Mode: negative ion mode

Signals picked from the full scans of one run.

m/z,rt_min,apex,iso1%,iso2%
134.987,11.13,9.1e0,-,-
112.988,11.13,5.5e0,-,-
125.923,11.14,1.7e1,-,-
118.998,11.14,9.1e0,-,-
178.974,11.16,8.1e0,-,-
265.146,11.17,2.0e1,-,-
162.977,11.17,1.1e1,-,-
183.008,11.17,1.1e1,-,-
174.830,11.17,1.0e1,-,-
151.875,11.17,9.1e0,-,-
309.162,11.17,4.1e0,-,-
100.932,11.18,3.6e1,-,-
129.870,11.18,7.1e0,-,-
153.876,11.18,5.6e0,-,-
175.884,11.19,2.1e0,-,-
160.843,11.20,2.5e1,-,-
167.869,11.20,4.1e0,-,-
127.870,11.20,2.0e1,-,-
297.157,11.21,1.7e1,-,-
159.872,11.21,1.5e1,-,-
112.986,11.21,6.5e0,-,-
172.871,11.22,9.2e0,-,-
118.992,11.22,9.1e0,-,-
160.846,11.24,2.3e1,-,-
162.838,11.24,2.0e1,-,-
216.856,11.24,1.1e1,-,-
172.832,11.25,1.2e1,-,-
101.931,11.25,9.3e0,-,-
125.875,11.26,3.3e1,-,-
170.833,11.26,1.6e1,-,-
513.322,11.26,1.0e1,-,-
168.840,11.27,8.8e0,-,-
178.983,11.28,1.0e1,-,-
153.873,11.28,7.1e0,-,-
141.867,11.29,1.6e1,-,-
122.898,11.29,6.1e0,-,-
113.922,11.29,6.1e0,-,-
199.849,11.30,1.7e1,-,-
117.927,11.31,3.6e1,-,-
197.810,11.31,2.3e1,-,-
136.895,11.31,2.0e1,-,-
128.929,11.31,5.1e0,-,-
141.873,11.32,8.1e0,-,-
178.971,11.33,1.2e1,-,-
112.988,11.34,9.1e0,-,-
123.908,11.34,7.8e0,-,-
161.873,11.34,7.1e0,-,-
266.147,11.35,1.5e1,-,-
101.939,11.35,8.2e0,-,-
159.870,11.36,9.8e0,-,-
122.893,11.36,8.5e0,-,-
210.824,11.36,5.1e0,-,-
902.458,11.36,3.0e0,-,-
114.932,11.37,2.0e1,-,-
101.933,11.37,1.0e1,-,-
337.202,11.38,8.1e0,-,-
183.016,11.39,9.6e0,-,-
200.853,11.39,5.8e0,-,-
127.871,11.40,2.7e1,-,-
157.866,11.40,6.1e0,-,-
199.801,11.42,1.3e1,-,-
103.923,11.42,1.8e1,-,-
170.835,11.42,1.5e1,-,-
206.975,11.43,1.2e1,-,-
112.982,11.43,6.1e0,-,-
132.903,11.43,4.1e0,-,-
197.810,11.44,2.2e1,-,-
172.834,11.44,1.9e1,-,-
159.863,11.44,9.1e0,-,-
157.856,11.44,4.1e0,-,-
125.875,11.45,2.8e1,-,-
162.842,11.45,2.3e1,-,-
205.843,11.45,8.5e0,-,-
122.893,11.46,8.1e0,-,-
164.840,11.46,7.1e0,-,-
113.925,11.46,4.1e0,-,-
125.929,11.47,2.1e1,-,-
173.870,11.48,1.1e1,-,-
143.868,11.49,1.0e1,-,-
188.892,11.50,5.1e0,-,-
160.847,11.51,1.9e1,-,-
164.844,11.51,1.4e1,-,-
174.868,11.52,1.4e1,-,-
178.976,11.52,1.1e1,-,-
157.863,11.53,4.1e0,-,-
168.836,11.54,1.4e1,-,-
172.864,11.54,9.4e0,-,-
559.309,11.54,9.1e0,-,-
134.984,11.55,8.1e0,-,-
513.301,11.55,8.1e0,-,-
144.924,11.56,1.4e1,-,-
162.984,11.56,9.1e0,-,-
297.157,11.57,2.5e1,-,-
173.877,11.58,1.3e1,-,-
560.316,11.58,6.1e0,-,-
197.813,11.59,2.2e1,-,-
127.872,11.59,2.1e1,-,-
151.874,11.59,8.0e0,-,-
162.842,11.60,2.1e1,-,-
559.299,11.60,9.1e0,-,-
